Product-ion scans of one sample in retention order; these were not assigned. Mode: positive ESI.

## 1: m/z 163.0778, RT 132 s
105.0358: 54
105.0703: 14
113.0085: 18
120.0764: 15
122.0470: 19
124.0823: 9
127.0963: 13
128.0842: 11
128.9947: 15
131.0505: 12
134.1129: 15
136.0953: 19
139.0235: 10
139.9884: 16
140.0402: 13
145.1050: 17
148.0410: 15
152.0439: 15
152.0635: 15
156.9930: 10
161.0714: 14
163.0788: 100

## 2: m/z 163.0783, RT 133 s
105.0353: 50
106.0385: 27
107.0870: 19
121.0697: 23
122.0844: 31
123.0836: 26
131.0575: 37
135.0447: 26
138.9838: 24
139.9816: 26
140.0357: 22
147.0850: 34
160.0603: 32
161.1019: 18
163.0803: 100

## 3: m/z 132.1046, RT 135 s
86.0992: 46
87.0996: 14
99.1099: 11
108.0374: 10
113.0614: 11
119.8892: 10
127.0471: 5
132.1054: 100

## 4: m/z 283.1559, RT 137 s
94.0699: 13
95.0757: 12
103.0769: 13
105.0703: 15
113.0656: 13
125.0662: 14
125.0995: 13
162.0568: 13
165.0955: 23
170.0610: 13
174.0765: 13
177.0580: 14
181.0940: 14
196.0627: 15
207.1348: 18
209.1175: 23
213.1300: 15
240.0602: 13
249.1544: 24
263.1286: 13
265.1013: 24
265.1474: 22
265.1870: 17
267.1642: 29
276.1007: 13
281.1407: 15
281.1930: 15
283.1529: 100

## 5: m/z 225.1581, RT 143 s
85.0672: 9
95.0849: 17
99.0450: 23
114.0528: 10
123.0880: 12
123.1203: 18
126.8903: 11
137.0650: 10
140.0491: 16
141.0952: 9
143.1079: 16
149.0980: 15
155.0793: 16
156.0978: 11
162.1380: 9
166.0849: 10
177.0529: 11
178.0753: 9
179.1592: 40
180.1122: 10
181.0515: 13
206.1236: 10
207.1051: 25
207.1502: 100
207.1860: 10
208.1337: 16
208.1572: 22
209.1579: 17

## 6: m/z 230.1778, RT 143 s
81.0744: 13
99.0523: 12
109.1056: 31
119.0875: 22
122.1086: 12
125.0608: 19
142.1275: 12
150.0676: 13
151.0779: 14
153.0605: 13
153.1170: 12
154.1259: 51
165.0933: 24
169.0921: 18
170.0966: 18
172.1367: 95
173.1387: 17
177.0969: 12
183.1016: 22
184.1099: 12
184.1341: 12
193.1249: 38
197.1175: 15
211.1369: 15
212.1610: 18
213.1157: 42
214.1239: 18
230.1783: 100

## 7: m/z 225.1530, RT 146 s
85.0678: 39
95.0460: 39
97.1015: 39
99.0447: 72
100.0759: 39
109.1019: 73
111.1189: 38
124.0778: 38
124.1243: 67
125.0961: 79
139.0750: 40
143.0721: 39
143.1107: 59
149.0965: 100
154.0949: 40
164.1155: 44
167.0737: 61
181.0514: 65
181.0814: 65
189.0949: 94
189.1310: 94
199.0944: 82
207.1079: 53
207.1474: 80
208.0952: 42
208.1366: 54
208.1696: 42
213.0806: 46

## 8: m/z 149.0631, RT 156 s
79.0537: 5
81.0689: 5
82.9355: 4
84.9662: 3
97.9967: 4
105.0366: 24
106.0403: 6
106.9799: 2
107.0498: 3
113.0676: 4
115.0355: 4
116.0033: 7
123.0812: 3
124.9971: 5
127.0065: 4
130.0103: 5
130.9662: 3
132.0022: 5
134.9797: 3
134.9982: 4
136.0766: 4
137.0569: 5
137.9473: 3
139.0726: 4
142.9935: 4
144.9828: 4
147.0582: 4
149.0625: 100

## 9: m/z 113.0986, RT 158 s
82.0742: 35
90.0665: 34
95.0871: 100
96.0956: 44
96.9722: 25
105.9133: 38
113.0979: 71

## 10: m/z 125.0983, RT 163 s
83.0856: 12
84.0252: 16
86.0950: 13
93.9542: 11
95.0149: 13
97.1032: 29
105.1374: 12
107.0891: 12
108.0909: 15
125.0991: 100

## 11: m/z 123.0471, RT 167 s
79.0208: 7
79.0568: 21
79.8796: 5
80.0615: 11
81.0735: 5
86.9734: 6
95.0887: 8
102.0342: 11
105.0347: 18
105.0764: 7
106.1284: 4
119.0158: 5
123.0469: 100

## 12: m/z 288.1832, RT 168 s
98.0953: 40
113.1375: 41
123.0835: 100
127.0739: 39
128.0726: 89
131.0892: 43
139.0821: 43
149.0596: 40
151.0785: 41
156.0681: 76
167.0391: 38
174.0775: 72
179.1378: 40
181.0542: 43
195.1034: 56
209.1240: 50
209.1585: 39
210.0881: 38
217.0938: 40
217.1301: 73
220.1428: 42
222.1529: 40
249.1093: 49
250.8505: 38
251.1346: 65
264.0629: 47
271.1545: 51
279.1545: 38

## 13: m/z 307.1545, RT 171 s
101.0606: 11
115.0802: 11
122.0688: 11
133.1063: 11
135.0836: 11
145.1024: 10
150.0867: 11
152.0623: 11
156.0552: 11
175.1190: 10
189.1002: 11
193.1399: 12
194.0829: 12
218.1591: 11
222.1615: 11
234.0917: 11
241.1297: 13
243.1868: 11
246.1187: 11
247.0364: 11
247.1739: 13
253.1459: 11
261.1487: 21
271.1771: 13
286.0645: 12
288.1696: 12
289.0781: 11
307.1536: 100

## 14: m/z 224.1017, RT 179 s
85.0671: 41
91.0427: 31
97.0694: 37
98.9852: 34
112.0912: 31
113.0888: 30
121.0651: 30
123.0840: 31
129.0895: 49
131.0047: 34
132.0925: 30
160.0598: 74
161.0995: 53
169.0645: 100
171.0328: 34
177.0500: 33
179.1032: 58
187.1157: 35
189.0930: 32
192.0586: 32
193.0820: 30
203.8909: 37
205.0848: 30
205.1315: 37
207.1099: 32
207.1417: 85
209.1586: 33
224.0980: 60

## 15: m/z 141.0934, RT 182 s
81.0761: 14
85.0323: 15
86.0656: 14
95.0871: 21
97.1024: 15
97.9693: 13
98.9555: 11
99.9845: 14
109.8527: 11
113.0984: 14
123.0416: 18
123.0857: 29
124.0867: 14
125.0985: 15
141.0943: 100

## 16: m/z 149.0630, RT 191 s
76.0586: 2
99.0464: 3
105.0366: 12
105.9646: 2
106.0403: 3
107.0539: 3
107.0827: 2
115.0099: 3
117.0590: 3
121.1000: 2
122.1062: 3
124.9561: 3
132.0878: 2
133.0904: 4
149.0624: 100

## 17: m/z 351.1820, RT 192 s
98.0637: 11
109.0686: 22
127.1208: 11
148.0752: 11
149.0973: 17
151.0981: 12
169.0127: 13
170.0791: 12
170.1257: 19
173.0916: 15
179.1094: 14
180.1127: 12
182.0815: 11
195.1423: 13
203.1138: 12
204.1463: 13
216.0738: 12
229.1659: 12
231.0846: 11
237.1521: 23
241.1731: 11
243.1931: 11
247.0915: 18
251.1242: 11
315.1529: 11
343.2067: 14
349.1879: 13
351.1801: 100

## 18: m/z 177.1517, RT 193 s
82.9754: 15
83.0895: 11
95.0112: 15
97.0683: 12
98.0264: 7
99.0465: 13
101.0974: 100
102.1005: 27
105.0703: 16
117.0957: 16
119.0538: 12
132.0857: 3
133.0905: 11
145.0787: 8
150.1040: 16
152.1199: 13
156.1573: 13
160.0765: 12
164.9927: 10
177.1533: 15

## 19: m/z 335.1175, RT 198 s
99.0484: 9
105.0359: 18
106.0454: 7
133.1042: 6
145.0212: 6
149.0638: 27
150.0650: 16
169.0334: 5
173.1231: 5
176.0736: 17
203.1535: 6
207.0576: 6
208.0969: 6
210.1255: 6
219.0999: 7
223.0663: 6
230.0721: 100
231.0731: 9
249.0470: 8
257.1833: 5
267.0525: 9
285.0655: 10
299.1499: 9
299.1940: 7
301.1726: 6
318.1699: 7
318.2180: 8
326.2248: 6

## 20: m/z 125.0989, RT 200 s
81.0743: 11
84.9608: 8
90.1044: 9
96.0935: 9
97.1044: 28
107.0643: 9
107.0890: 23
119.0396: 9
125.0973: 100

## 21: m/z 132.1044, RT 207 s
86.0976: 37
113.0274: 9
113.0591: 9
132.1047: 100

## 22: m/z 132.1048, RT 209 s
86.0979: 64
87.1031: 8
99.0642: 5
113.0295: 5
113.0676: 8
124.1331: 3
132.1046: 100

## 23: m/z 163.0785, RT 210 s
105.0346: 10
106.0392: 13
124.0535: 19
127.0760: 7
130.0806: 14
131.0527: 11
136.0744: 12
139.0515: 13
147.0775: 11
148.0530: 10
150.0601: 14
163.0780: 100

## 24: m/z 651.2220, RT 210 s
117.0720: 5
118.1110: 4
125.1029: 4
131.0891: 6
177.1121: 5
181.0502: 6
222.1202: 5
259.0834: 6
265.1692: 4
277.1586: 5
309.1658: 5
335.1838: 11
337.1078: 100
337.1624: 6
338.1096: 19
351.1754: 6
351.2151: 9
367.2283: 5
374.2217: 4
383.2096: 4
395.1718: 5
437.2653: 4
438.2237: 5
449.2593: 5
451.1714: 5
487.2985: 8
649.3278: 5
649.3631: 6

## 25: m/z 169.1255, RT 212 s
81.0695: 67
83.0913: 54
93.0336: 48
93.0714: 48
95.0867: 47
97.9929: 50
107.0875: 79
108.0827: 45
109.1022: 47
110.1112: 53
111.0854: 90
123.1221: 100
124.1245: 56
125.0340: 50
127.1176: 52
133.1073: 75
134.1106: 52
138.0432: 54
140.0355: 45
144.0534: 51
147.0293: 50
151.0788: 52
151.0968: 50
151.1130: 52
151.1334: 51
152.1297: 47
155.1058: 43
157.0179: 44

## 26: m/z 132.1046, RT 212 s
86.0993: 85
86.1140: 15
132.1049: 100

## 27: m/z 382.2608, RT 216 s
102.0716: 13
123.0440: 29
123.0805: 12
147.0775: 15
155.1255: 12
161.0991: 12
161.1698: 12
166.0949: 12
170.7980: 14
177.0879: 14
177.1135: 20
179.1316: 16
205.0904: 17
215.1285: 20
220.1722: 12
223.1393: 17
231.1028: 12
258.1214: 12
290.2158: 28
291.2115: 23
294.1720: 12
323.1909: 14
332.1974: 13
345.2126: 13
363.2547: 17
380.1884: 12
380.2716: 12
382.2615: 100

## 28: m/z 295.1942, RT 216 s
107.0848: 30
108.0951: 35
111.0853: 53
119.0873: 36
123.0845: 58
124.1177: 31
125.0654: 32
126.0950: 49
129.0737: 33
145.0691: 36
149.0973: 48
157.0901: 32
172.1385: 31
173.0959: 48
173.1309: 34
176.0516: 34
176.1096: 38
183.1049: 43
213.1415: 38
224.1066: 34
259.1647: 33
276.1988: 40
277.1821: 45
279.1566: 38
281.1873: 32
293.1740: 44
293.2069: 43
295.1965: 100

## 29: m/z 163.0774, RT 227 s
105.0352: 100
111.0413: 24
121.1022: 25
123.0503: 29
127.0962: 32
139.9836: 20
140.9802: 25
145.0714: 20
163.0808: 95

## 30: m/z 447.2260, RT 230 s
139.0790: 72
143.1067: 31
160.0977: 73
167.0723: 25
171.1039: 28
185.0768: 26
211.1320: 25
227.1297: 69
234.0814: 28
237.1153: 26
241.1124: 24
243.1277: 24
245.1402: 74
259.1256: 32
283.1617: 26
305.1981: 28
311.2201: 24
347.1506: 23
411.2023: 100
411.2371: 56
411.2708: 42
413.2173: 40
427.2830: 26
429.2074: 41
431.2329: 34
444.3034: 27
445.1883: 24
445.2330: 29

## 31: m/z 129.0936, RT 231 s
82.0661: 7
83.0911: 6
84.0833: 7
86.1005: 8
110.0130: 6
111.0852: 7
129.0928: 100

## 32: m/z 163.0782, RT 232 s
100.9906: 10
102.0822: 20
105.0345: 79
120.0828: 15
121.0803: 17
122.1017: 16
123.0502: 14
131.0549: 22
163.0797: 100

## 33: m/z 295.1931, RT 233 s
91.0558: 41
95.0885: 45
96.0816: 53
99.0467: 55
121.1108: 45
134.0649: 41
135.1182: 39
153.0920: 43
165.0971: 49
166.1485: 41
171.1200: 42
175.1149: 44
177.1264: 42
179.1401: 47
181.1281: 41
205.1556: 40
209.1180: 100
210.1240: 46
214.0564: 45
221.1083: 45
222.0843: 41
225.1698: 46
248.0949: 41
260.1721: 47
274.1352: 40
276.1499: 49
276.2076: 47
278.2108: 47

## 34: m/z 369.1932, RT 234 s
97.0662: 21
107.0855: 12
141.0925: 100
142.0946: 20
149.0626: 89
149.0869: 16
155.0809: 10
183.1049: 22
185.1309: 12
186.1163: 15
186.1542: 11
189.1140: 12
203.1251: 10
210.9041: 10
211.0998: 48
211.1337: 11
264.1440: 10
267.1654: 10
281.1065: 10
310.2090: 10
333.1711: 20
337.1039: 14
350.2076: 10
351.1891: 17
351.2200: 13
353.2339: 11
367.2085: 59
367.2578: 16

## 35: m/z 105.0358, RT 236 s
74.9652: 2
105.0365: 100

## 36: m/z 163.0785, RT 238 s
79.0520: 4
81.1030: 4
105.0010: 4
105.0360: 56
106.0399: 8
107.0252: 1
131.0491: 4
142.8297: 3
145.0595: 5
145.1002: 3
157.1823: 3
163.0786: 100

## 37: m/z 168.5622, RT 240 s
81.0689: 19
93.0699: 12
105.0111: 19
105.0360: 100
106.0395: 14
107.0436: 18
109.0602: 16
112.0763: 16
115.0069: 14
123.0855: 17
130.0510: 23
130.9866: 14
133.0204: 14
150.0551: 17
151.0294: 19
151.1066: 12
157.0555: 20
166.0590: 25

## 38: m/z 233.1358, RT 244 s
91.0574: 11
105.0634: 11
106.0813: 10
111.1189: 12
113.1015: 14
117.0704: 17
140.0049: 15
160.0840: 12
163.0792: 16
178.0840: 11
189.1716: 9
191.0866: 18
192.0961: 16
193.0194: 11
197.0186: 11
203.0878: 10
203.1037: 12
205.1028: 28
206.1095: 10
211.0912: 10
213.0924: 12
216.0887: 11
217.1131: 13
218.1087: 10
219.1177: 10
221.0936: 12
223.0842: 10
233.1364: 100

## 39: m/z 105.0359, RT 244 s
90.0101: 4
96.0506: 2
105.0358: 100

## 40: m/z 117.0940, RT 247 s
78.0743: 52
101.0607: 100

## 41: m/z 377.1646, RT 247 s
121.1052: 5
125.1034: 5
135.0793: 7
135.8521: 5
137.1014: 5
138.1286: 5
143.1103: 5
149.0629: 12
160.9925: 16
165.0950: 5
171.1465: 5
179.0031: 10
182.8094: 5
187.1060: 5
198.0860: 5
217.1459: 6
218.1527: 7
250.1428: 8
258.1042: 100
259.1125: 9
262.1195: 5
277.0779: 9
295.0882: 11
295.1873: 7
313.1007: 12
330.2263: 6
359.2444: 18
375.1987: 7

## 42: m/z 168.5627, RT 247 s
95.0869: 14
105.0354: 100
105.1010: 11
106.0384: 20
107.0904: 27
115.0074: 42
120.0896: 16
125.0608: 21
131.0029: 16
133.0081: 9
133.1044: 15
147.0392: 17
149.0199: 13
151.0285: 14
151.0896: 7
151.9509: 15
153.0531: 19
155.0565: 15
157.0568: 16
161.9861: 17

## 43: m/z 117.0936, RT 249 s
89.0696: 100
100.0759: 95

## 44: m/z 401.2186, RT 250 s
91.0616: 19
111.0475: 38
123.1186: 19
125.0997: 35
139.0749: 29
144.0699: 21
149.0584: 22
154.1244: 21
171.1059: 34
183.1009: 19
189.1185: 22
193.0901: 19
213.1182: 25
224.1154: 22
229.0824: 20
233.0771: 32
245.1414: 29
253.0715: 25
293.1378: 20
309.2853: 21
319.2043: 19
367.2031: 26
382.1498: 21
383.2744: 26
385.3000: 20
387.2434: 41
399.3035: 42
401.2186: 100

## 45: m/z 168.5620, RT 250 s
84.9717: 13
95.0828: 24
96.9957: 27
98.0381: 27
105.0367: 100
108.9835: 27
109.0333: 20
112.9957: 27
115.0142: 31
121.1044: 32
123.0799: 50
124.1243: 16
131.0003: 13
133.0170: 28
143.9984: 20
146.0619: 24
146.9304: 23
151.1015: 27
153.0995: 36
156.0826: 38

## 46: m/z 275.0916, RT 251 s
91.0556: 11
98.1129: 9
102.0642: 7
105.0729: 14
111.0832: 8
115.0483: 8
115.0782: 8
117.0671: 7
129.0601: 8
131.0823: 8
139.0516: 9
149.0609: 8
158.0732: 7
161.1344: 8
163.1120: 7
176.0727: 9
179.0935: 7
185.1549: 8
189.1496: 7
198.1249: 8
205.0954: 7
207.1337: 7
210.1571: 7
223.0959: 8
225.1046: 9
233.1346: 15
255.1725: 7
275.0907: 100

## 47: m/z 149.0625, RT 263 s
93.0738: 3
104.0518: 3
105.0350: 22
105.9195: 2
106.0382: 3
108.0826: 1
120.0959: 4
121.1000: 2
133.0353: 3
133.0651: 3
149.0624: 100

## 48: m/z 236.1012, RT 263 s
93.0719: 23
97.1037: 17
105.0356: 25
108.0950: 22
125.0967: 41
125.1162: 27
134.1036: 18
149.9115: 18
153.0208: 16
160.0562: 16
163.0826: 21
164.0491: 16
165.0461: 18
169.0669: 15
171.0993: 16
177.8920: 15
178.0643: 19
179.0923: 19
186.0783: 16
195.0979: 19
195.1728: 18
203.0939: 18
207.0706: 16
209.0521: 18
219.1586: 18
227.0633: 48
227.0962: 17
236.1027: 100

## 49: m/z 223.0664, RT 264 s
85.0286: 15
86.0268: 11
101.9398: 11
105.0347: 14
111.0854: 14
120.0841: 12
125.0607: 14
134.0998: 35
163.0807: 14
165.0909: 15
179.1431: 12
181.1708: 17
189.0977: 13
191.0014: 21
202.0728: 16
202.1010: 11
205.0962: 12
205.1218: 13
205.1702: 11
206.1622: 12
207.0362: 73
207.1444: 21
208.0412: 20
209.0173: 22
209.9613: 14
211.0082: 14
212.0799: 17
223.0653: 100

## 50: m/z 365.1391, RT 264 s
123.0791: 8
137.0862: 7
138.0969: 7
147.0848: 7
150.1332: 7
155.1454: 9
166.0847: 7
175.1201: 8
184.0773: 7
187.0994: 7
205.1759: 7
207.1003: 13
212.1242: 7
227.1505: 7
231.1784: 7
233.1501: 8
235.1486: 7
237.0575: 8
249.1438: 8
250.1803: 7
321.2678: 7
323.0839: 10
345.2073: 7
345.7083: 7
349.1169: 7
361.3299: 7
363.2644: 9
365.1364: 100

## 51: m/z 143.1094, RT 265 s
81.0689: 4
85.0708: 4
87.0512: 4
95.8909: 4
97.9929: 4
98.0676: 5
101.0206: 5
103.1374: 3
107.0868: 3
125.0584: 3
125.0962: 10
125.9871: 3
126.8924: 4
143.1094: 100

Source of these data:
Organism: Homo sapiens
MS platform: maXis
Preparation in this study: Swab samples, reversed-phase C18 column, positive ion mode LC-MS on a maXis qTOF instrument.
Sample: material: swab, mouth; method: C18 column, positive mode, maXis
Project: Surferbiome Morocco
Keywords: surferbiome, americangut
Repository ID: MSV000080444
